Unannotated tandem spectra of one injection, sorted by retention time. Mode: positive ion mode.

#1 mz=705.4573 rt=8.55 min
175.1072(34) 231.1276(26) 273.1505(24) 365.1513(26) 405.1548(26) 687.5234(26) 702.4825(27) 703.4680(48) 703.5078(57) 705.4508(100)

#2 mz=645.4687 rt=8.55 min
99.0809(44) 125.0952(40) 171.1013(38) 245.1376(33) 313.2720(56) 370.2372(38) 456.3719(51) 483.3665(100) 643.4753(43) 645.4715(63)

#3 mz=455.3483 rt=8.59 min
111.0873(45) 117.0961(50) 123.1175(54) 135.0790(49) 203.1791(44) 241.1994(49) 292.1073(50) 309.2412(43) 393.3504(77) 452.4856(100)

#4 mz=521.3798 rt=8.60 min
95.0580(10) 131.0864(7) 174.1063(9) 201.1252(7) 221.1948(7) 237.2208(7) 444.2781(8) 453.3962(7) 463.3127(7) 521.3801(100)

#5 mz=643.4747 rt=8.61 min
118.0876(45) 317.1697(72) 347.2110(100) 358.2774(47) 371.2333(68) 395.3706(71) 405.9671(84) 447.3050(53) 625.4702(55) 641.4509(59)

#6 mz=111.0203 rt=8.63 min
97.0101(47) 97.1296(8) 98.9602(37) 100.0111(100) 101.0076(33) 106.0172(44) 109.0206(73)

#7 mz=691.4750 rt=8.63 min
173.1188(24) 193.0820(20) 201.1703(20) 276.1617(19) 362.1942(25) 497.3257(20) 533.4003(25) 626.4498(21) 689.4614(100) 691.4772(50)

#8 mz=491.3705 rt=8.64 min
138.1017(55) 153.1282(47) 223.1374(52) 235.1298(99) 276.2773(35) 307.2274(40) 311.1074(36) 355.0714(42) 489.3514(83) 491.3748(100)

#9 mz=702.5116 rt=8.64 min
147.1147(56) 239.0953(53) 333.2051(53) 379.2529(58) 392.2465(53) 401.2293(67) 483.3802(73) 667.4868(86) 699.4697(57) 700.5102(100)

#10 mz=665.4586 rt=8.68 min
95.0910(8) 275.1385(7) 338.3470(18) 360.2257(8) 395.7980(7) 599.4432(8) 621.4066(7) 662.4487(8) 663.4694(31) 665.4577(100)

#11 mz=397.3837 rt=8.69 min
109.1019(58) 131.0864(97) 147.1195(56) 189.1630(50) 229.2064(51) 299.2757(82) 300.2635(49) 364.1908(48) 395.3608(50) 397.3814(100)

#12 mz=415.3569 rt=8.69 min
139.0776(12) 189.0138(17) 201.1647(8) 242.0585(12) 302.1494(9) 308.1934(12) 412.3692(10) 413.2653(100) 413.3750(12) 415.3561(14)

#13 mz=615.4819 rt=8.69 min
125.0944(100) 135.1183(45) 151.1494(54) 175.1183(51) 181.1191(52) 427.3550(56) 579.5318(49) 597.4551(74) 612.4758(48) 613.3963(88)

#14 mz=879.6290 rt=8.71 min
171.1236(14) 231.1397(18) 233.1156(80) 234.1164(17) 235.1298(14) 413.2615(14) 473.3131(15) 489.3531(34) 491.3660(100) 876.5810(18)

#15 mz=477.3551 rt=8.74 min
83.9700(12) 131.0818(10) 151.1201(13) 154.0028(14) 221.1552(11) 227.1434(12) 319.0681(11) 439.3683(11) 452.2964(11) 477.3582(100)

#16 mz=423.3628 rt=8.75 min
101.0596(29) 121.0987(36) 135.1147(51) 147.1219(51) 179.1445(28) 203.1886(26) 271.2383(26) 280.1403(33) 327.2661(37) 423.3681(100)

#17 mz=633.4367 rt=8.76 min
117.0912(15) 137.0959(15) 141.0917(12) 233.1934(11) 303.1953(10) 477.3533(11) 597.4589(11) 631.4388(12) 631.4951(11) 633.4351(100)

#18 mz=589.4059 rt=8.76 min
213.1261(5) 239.1907(5) 261.1195(4) 333.1656(8) 493.3615(5) 524.6547(5) 571.4415(5) 587.4056(7) 587.4183(12) 589.4073(100)

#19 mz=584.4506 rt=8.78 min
123.1198(62) 149.0986(65) 167.1071(63) 187.1452(56) 215.1480(44) 275.1631(67) 293.1724(46) 395.3774(78) 549.4135(100) 551.4491(56)

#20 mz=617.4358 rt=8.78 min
225.1854(17) 318.1706(15) 333.1637(20) 410.3455(20) 427.3611(20) 449.3253(16) 557.4173(17) 610.8751(15) 615.4306(24) 617.4332(100)

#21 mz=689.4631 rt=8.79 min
165.0925(58) 166.0928(29) 183.1007(47) 361.2342(36) 363.2470(28) 487.3618(27) 605.4792(27) 686.4885(47) 687.4498(66) 689.4717(100)

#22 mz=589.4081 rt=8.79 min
81.9349(5) 125.0597(4) 185.1300(4) 269.1046(5) 307.1927(5) 333.1663(6) 341.1410(4) 378.3167(4) 587.3960(5) 589.4066(100)

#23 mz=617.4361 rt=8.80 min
161.1318(30) 167.1037(29) 361.1991(40) 395.3731(24) 411.3596(37) 538.8702(26) 580.4273(25) 615.4181(40) 615.4443(63) 617.4365(100)

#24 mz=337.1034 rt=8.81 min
109.0995(43) 151.0126(56) 182.1156(69) 189.1220(51) 279.1098(63) 281.0961(59) 282.2071(67) 321.3128(50) 335.1841(100) 337.1049(82)

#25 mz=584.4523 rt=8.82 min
195.1023(94) 195.1357(55) 275.1682(63) 293.1748(100) 294.1780(58) 409.3472(67) 549.4083(58) 567.4290(80) 581.4341(99) 584.4528(78)

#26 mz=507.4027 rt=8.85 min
165.1589(27) 183.2199(27) 184.8921(29) 185.8963(29) 223.1326(57) 274.8057(26) 415.3663(28) 489.8033(45) 504.3561(28) 507.3971(100)

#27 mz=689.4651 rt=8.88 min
92.9936(22) 165.1333(24) 260.1709(21) 349.9098(24) 415.2123(27) 417.1427(21) 686.4898(24) 687.4556(79) 687.5101(32) 689.4572(100)

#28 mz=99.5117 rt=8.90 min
99.5148(100)

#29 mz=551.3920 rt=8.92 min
139.0754(5) 180.0425(4) 238.1222(4) 239.1253(10) 298.3502(4) 313.2709(5) 536.9926(6) 549.3567(9) 549.4210(5) 551.3926(100)

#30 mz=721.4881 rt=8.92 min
227.1325(12) 411.2200(13) 433.2317(15) 447.2798(14) 533.4390(20) 701.4886(15) 718.5068(14) 719.5070(85) 719.5724(25) 721.4919(100)

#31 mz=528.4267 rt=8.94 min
149.1035(27) 209.1177(44) 273.1683(40) 275.1248(30) 313.2765(30) 493.3860(100) 494.3893(34) 495.4114(36) 511.4139(39) 528.4213(30)

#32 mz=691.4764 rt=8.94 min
181.0522(24) 211.0862(19) 227.1332(20) 262.2549(20) 395.3872(19) 503.3708(20) 556.7371(21) 688.4763(28) 689.4720(70) 691.4709(100)

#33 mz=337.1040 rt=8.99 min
116.9714(24) 142.1279(24) 214.9846(19) 267.2620(23) 295.1870(24) 300.0879(24) 303.2334(19) 322.1757(29) 335.2108(21) 337.1022(100)

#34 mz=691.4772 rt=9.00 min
165.1333(19) 193.0958(17) 361.2377(18) 394.7704(18) 433.2560(21) 451.3246(17) 494.3600(18) 689.4642(100) 689.5447(18) 691.4828(37)

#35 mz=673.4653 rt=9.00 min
107.8694(11) 133.0886(11) 315.2935(10) 317.1723(14) 361.2447(11) 399.2140(12) 417.2221(26) 431.3044(10) 671.4692(20) 673.4610(100)

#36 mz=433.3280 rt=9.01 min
125.1373(35) 173.1290(23) 178.9986(30) 190.8947(27) 216.9241(24) 231.0215(23) 285.2504(24) 379.2408(23) 431.2673(42) 433.3246(100)

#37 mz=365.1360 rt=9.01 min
139.0750(44) 199.9650(34) 252.8716(25) 254.2581(22) 276.1679(38) 317.0883(42) 321.8934(32) 347.2887(23) 348.3194(43) 365.1361(100)

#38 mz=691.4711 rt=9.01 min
171.0991(48) 189.1142(37) 239.1134(36) 253.1341(36) 375.2137(40) 449.8343(36) 475.3492(36) 511.3964(67) 554.4022(38) 689.4595(100)

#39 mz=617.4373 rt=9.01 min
109.1062(14) 331.1861(14) 333.1637(24) 410.3849(13) 411.3575(100) 412.3658(26) 413.3748(20) 478.3621(15) 615.4210(29) 617.4361(79)

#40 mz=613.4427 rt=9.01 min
89.0599(11) 127.0683(10) 151.1108(12) 295.2330(14) 411.3609(100) 412.3630(28) 434.3111(11) 577.4489(10) 611.4460(11) 613.4436(11)

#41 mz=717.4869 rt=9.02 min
97.1040(29) 191.1804(21) 216.0758(22) 257.1541(30) 347.2242(23) 433.2135(28) 715.0284(33) 715.4706(63) 715.5079(42) 717.4864(100)

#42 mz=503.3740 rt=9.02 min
90.9762(20) 159.0814(16) 183.2169(16) 221.1224(21) 263.1533(15) 287.2045(17) 451.6576(15) 501.3477(29) 501.3942(15) 503.3713(100)

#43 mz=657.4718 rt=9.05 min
129.0640(7) 133.0892(9) 152.1189(6) 293.1924(6) 385.2625(15) 455.3804(6) 456.3772(7) 469.3633(6) 655.4560(11) 657.4719(100)

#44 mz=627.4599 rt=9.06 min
99.0479(18) 105.0717(15) 193.1222(16) 215.1392(15) 291.1545(16) 480.8575(16) 593.4340(18) 625.2947(16) 625.4435(16) 627.4614(100)

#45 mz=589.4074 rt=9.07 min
177.9784(21) 183.1015(21) 196.1800(21) 214.1635(22) 305.0640(25) 318.1847(22) 346.7894(23) 523.3489(21) 587.4285(38) 589.4132(100)

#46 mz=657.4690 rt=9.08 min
131.0842(23) 277.2200(21) 313.2767(28) 401.2351(32) 402.2365(22) 403.2502(28) 411.3652(28) 469.3705(22) 655.4908(33) 657.4624(100)

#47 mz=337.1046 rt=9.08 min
142.1185(33) 159.1194(52) 179.0010(56) 190.8978(42) 260.8306(34) 267.2686(32) 293.1720(31) 319.2921(44) 335.1853(45) 337.1035(100)

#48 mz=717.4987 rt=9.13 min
283.2622(28) 284.2583(26) 359.2253(23) 363.2776(25) 411.3708(27) 533.4576(27) 679.5515(24) 715.0248(34) 715.4749(36) 717.4964(100)

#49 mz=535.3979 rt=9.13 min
173.0955(7) 179.1022(7) 189.0922(7) 263.1573(9) 264.1676(7) 365.1024(8) 396.7682(8) 532.3975(9) 533.3856(14) 535.3983(100)

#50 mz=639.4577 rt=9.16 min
209.0853(10) 209.1128(10) 211.0957(15) 211.1283(13) 279.1964(10) 323.1721(10) 411.3658(12) 636.4508(16) 637.4636(21) 639.4572(100)

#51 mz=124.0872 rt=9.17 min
83.0616(8) 124.0863(100)

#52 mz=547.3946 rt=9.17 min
224.1422(15) 247.0323(17) 275.1285(19) 284.8144(16) 333.2849(15) 413.3385(16) 527.9883(16) 536.7169(22) 545.3849(20) 547.3956(100)

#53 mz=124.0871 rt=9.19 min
123.0904(11) 124.0376(7) 124.0655(4) 124.0872(100)

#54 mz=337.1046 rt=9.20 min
97.0630(17) 97.1002(19) 181.0868(13) 184.8866(15) 219.1377(13) 295.2929(19) 319.1940(24) 335.1822(19) 335.2259(21) 337.1086(100)

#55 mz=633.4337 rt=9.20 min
149.1325(31) 211.0952(35) 335.1968(22) 347.2226(23) 375.2143(23) 395.3689(50) 413.3751(62) 425.3906(34) 631.4456(83) 633.4333(100)

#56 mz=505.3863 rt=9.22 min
123.0845(17) 169.0470(14) 267.1581(19) 321.2559(15) 351.3206(15) 414.7700(17) 441.3376(15) 487.2255(15) 503.3398(16) 505.3833(100)

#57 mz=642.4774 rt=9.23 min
117.0897(7) 127.1156(7) 161.0510(7) 169.0831(7) 197.1306(7) 211.0960(34) 277.1405(8) 398.3770(7) 639.4684(8) 642.4767(100)

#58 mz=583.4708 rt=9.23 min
75.0207(16) 173.1283(17) 185.1327(16) 199.1456(15) 313.2993(20) 395.3693(100) 396.3691(31) 413.3764(63) 414.3741(30) 583.4664(42)

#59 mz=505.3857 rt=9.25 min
111.1229(15) 185.0650(17) 190.9114(18) 211.2380(18) 305.0153(15) 359.1776(15) 438.3682(19) 503.3572(15) 503.4046(26) 505.3849(100)

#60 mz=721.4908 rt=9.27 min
333.2450(33) 393.2235(34) 658.4232(29) 663.4420(32) 668.1304(31) 685.4253(50) 718.4883(45) 718.5544(35) 719.5015(100) 721.4968(89)

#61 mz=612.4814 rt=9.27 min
108.0926(64) 195.1035(64) 209.1225(55) 260.1053(48) 275.1615(56) 284.2679(100) 289.1047(48) 411.3605(64) 578.4467(54) 595.4547(68)

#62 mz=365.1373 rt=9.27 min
89.0619(47) 106.0356(43) 117.0681(42) 149.0985(41) 184.8838(58) 214.1110(41) 226.9539(43) 250.8622(45) 252.8688(44) 365.1382(100)

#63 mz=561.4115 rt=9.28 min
210.1213(11) 217.1469(13) 249.0707(11) 346.7985(13) 460.7232(12) 491.3719(19) 494.3819(11) 553.1959(12) 559.3871(16) 561.4135(100)

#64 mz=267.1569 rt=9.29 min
107.0864(13) 199.1313(11) 211.1110(11) 265.1375(14) 267.1590(100)

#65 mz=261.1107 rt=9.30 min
90.9763(33) 92.9801(34) 133.1039(73) 169.1219(45) 207.1342(53) 207.8854(55) 225.1494(38) 227.1660(43) 234.8965(32) 261.1101(100)

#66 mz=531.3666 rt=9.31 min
119.0859(24) 125.0975(26) 129.0867(26) 181.1244(32) 256.9635(26) 352.8124(27) 415.7960(27) 467.3762(51) 529.3665(44) 531.3689(100)

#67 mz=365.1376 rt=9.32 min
85.1033(31) 90.9764(32) 105.0310(30) 154.0227(29) 154.0819(23) 175.9870(21) 189.1139(30) 279.1631(24) 363.1713(44) 365.1370(100)

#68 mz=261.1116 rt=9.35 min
124.0835(6) 127.0798(21) 183.1124(25) 205.1231(14) 221.2087(3) 225.1735(14) 227.1598(25) 261.1097(100)

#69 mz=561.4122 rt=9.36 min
148.1196(7) 153.0939(7) 171.1185(6) 239.1416(7) 315.0613(7) 453.3797(7) 523.8721(8) 529.4654(9) 559.3943(13) 561.4119(100)

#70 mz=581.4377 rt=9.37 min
101.0637(32) 211.1360(66) 254.1921(29) 307.2555(29) 427.2318(29) 469.3920(31) 496.1697(37) 579.4189(100) 579.4673(33) 581.4429(31)

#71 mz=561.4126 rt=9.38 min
80.9356(6) 169.1296(6) 191.0240(5) 231.1336(6) 341.3024(6) 517.4079(5) 527.4131(7) 559.3934(8) 559.4074(5) 561.4121(100)

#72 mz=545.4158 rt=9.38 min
81.0716(21) 123.1153(17) 183.0718(16) 193.1202(18) 261.1455(100) 262.1613(18) 292.1617(17) 411.3634(31) 543.3820(28) 545.4196(87)

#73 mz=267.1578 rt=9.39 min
96.0569(2) 147.1122(9) 160.9702(25) 194.0999(23) 226.1528(4) 249.1442(21) 265.1342(19) 267.1582(100)

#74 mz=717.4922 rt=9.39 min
101.0976(37) 163.1187(48) 164.1104(44) 311.2581(41) 389.2560(38) 463.2732(71) 504.8596(41) 582.7955(41) 715.4995(69) 717.4937(100)

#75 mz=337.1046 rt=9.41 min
127.0908(27) 151.0149(21) 232.0290(38) 267.0993(29) 274.1006(31) 276.2111(29) 319.0644(35) 321.3232(32) 335.2038(31) 337.1036(100)

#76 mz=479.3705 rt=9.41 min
89.0581(10) 123.1152(16) 189.0070(12) 193.1206(13) 216.9184(13) 269.2708(11) 313.1794(16) 433.3364(20) 440.9488(16) 479.3691(100)

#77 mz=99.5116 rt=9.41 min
88.0068(100) 96.3123(58) 98.0073(81) 99.5127(80)

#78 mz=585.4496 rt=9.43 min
174.0459(5) 184.8946(6) 237.2299(6) 281.1326(6) 411.3630(100) 411.4185(7) 412.3627(28) 413.3676(12) 443.3047(8) 444.3786(6)

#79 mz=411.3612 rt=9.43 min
111.0789(22) 173.1527(20) 226.9666(20) 296.9210(22) 301.0700(20) 348.3717(26) 350.4154(22) 364.3083(22) 409.1097(21) 411.3589(100)

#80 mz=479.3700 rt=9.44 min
166.0875(21) 169.1192(16) 244.9309(19) 293.1683(18) 324.8645(17) 406.3239(20) 422.2821(17) 435.3528(20) 463.2570(17) 479.3747(100)

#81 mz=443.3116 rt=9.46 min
191.1780(24) 205.0888(22) 208.8898(22) 267.1775(18) 329.1966(18) 386.3161(20) 388.1156(20) 409.2587(24) 410.2688(21) 443.3122(100)

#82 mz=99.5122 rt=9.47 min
80.9375(45) 88.5318(65) 89.0019(83) 99.5088(100)

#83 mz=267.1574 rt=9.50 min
136.0420(3) 171.0899(17) 189.1111(21) 209.1081(23) 219.9832(8) 231.1459(31) 267.1567(100)

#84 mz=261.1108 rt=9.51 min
147.0087(16) 183.0908(28) 189.0619(23) 196.0603(24) 196.8712(17) 204.1362(29) 225.1406(27) 225.7943(3) 228.8966(14) 261.1113(100)

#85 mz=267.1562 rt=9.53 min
123.0845(25) 128.8473(18) 157.8854(13) 185.1218(15) 220.1365(8) 237.8950(17) 249.1473(13) 249.1838(14) 250.7931(23) 267.1569(100)

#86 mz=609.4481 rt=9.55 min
163.1086(15) 193.1179(17) 195.0677(14) 197.0780(32) 245.1457(14) 252.8751(14) 267.1352(16) 530.3757(19) 606.4340(27) 607.4522(100)

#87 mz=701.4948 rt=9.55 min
265.1860(27) 277.1900(26) 399.7509(23) 417.2310(27) 419.2443(27) 551.0332(23) 631.4354(35) 699.4873(23) 699.5204(30) 701.4969(100)

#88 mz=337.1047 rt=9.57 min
134.0966(25) 190.8977(21) 227.0896(13) 285.1301(13) 294.8968(16) 307.1091(15) 321.2523(24) 321.3057(15) 335.2223(16) 337.1038(100)

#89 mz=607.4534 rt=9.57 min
132.9847(33) 197.0790(32) 229.1373(34) 233.1115(28) 237.0801(35) 277.2067(28) 559.4183(32) 588.4604(32) 605.4378(46) 607.4505(100)

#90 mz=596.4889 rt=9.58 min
125.0552(27) 154.1026(32) 183.1012(31) 195.1011(31) 196.1037(26) 226.9582(25) 259.1765(28) 295.1898(90) 411.3632(100) 596.4938(27)

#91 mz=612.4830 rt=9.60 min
147.1342(48) 165.1284(52) 195.1291(61) 296.1616(49) 306.8882(45) 321.2313(50) 411.3611(100) 551.4290(58) 580.5334(54) 612.4778(49)

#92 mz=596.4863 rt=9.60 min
121.0989(12) 167.1058(19) 195.1019(24) 277.1813(20) 295.1884(34) 296.1958(9) 411.3644(100) 581.5205(9) 593.4366(11) 594.4476(12)

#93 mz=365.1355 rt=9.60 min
158.9660(43) 159.9657(25) 170.9964(20) 184.8879(26) 226.9536(13) 252.8746(13) 300.1951(23) 331.2273(17) 346.2051(18) 365.1404(100)

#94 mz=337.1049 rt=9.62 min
170.9939(20) 190.9008(21) 268.1569(22) 276.8795(31) 293.9626(22) 319.1859(24) 321.3062(24) 322.2655(27) 335.1912(47) 337.1062(100)

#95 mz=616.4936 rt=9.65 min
109.1037(7) 133.0925(7) 149.1010(7) 179.1123(7) 361.2378(8) 363.2242(7) 411.3627(100) 412.3654(23) 413.3678(7) 614.4865(8)

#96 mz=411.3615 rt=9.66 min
207.1187(61) 210.0751(51) 226.9456(54) 243.9402(53) 320.8601(58) 342.8539(61) 343.7747(51) 357.0443(51) 409.2745(54) 411.3647(100)

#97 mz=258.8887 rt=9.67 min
87.1158(26) 90.9794(100) 91.9813(32) 143.1082(35) 188.1062(23) 202.1272(20) 207.1321(14) 257.1065(31) 257.1320(18)

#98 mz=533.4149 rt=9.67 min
95.0502(19) 166.1079(15) 198.8619(17) 226.9508(22) 342.7692(15) 449.3120(15) 506.2629(16) 530.3799(15) 531.3981(25) 533.4212(100)

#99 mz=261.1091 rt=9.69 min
90.9802(83) 112.0764(51) 183.0881(100) 196.8516(56) 201.1169(37) 207.1295(34) 227.1585(39) 243.8849(63) 244.1260(86) 244.1633(44)

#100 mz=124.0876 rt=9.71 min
105.9540(6) 124.0874(100)

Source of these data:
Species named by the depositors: Homo sapiens
Acquired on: maXis
Preparation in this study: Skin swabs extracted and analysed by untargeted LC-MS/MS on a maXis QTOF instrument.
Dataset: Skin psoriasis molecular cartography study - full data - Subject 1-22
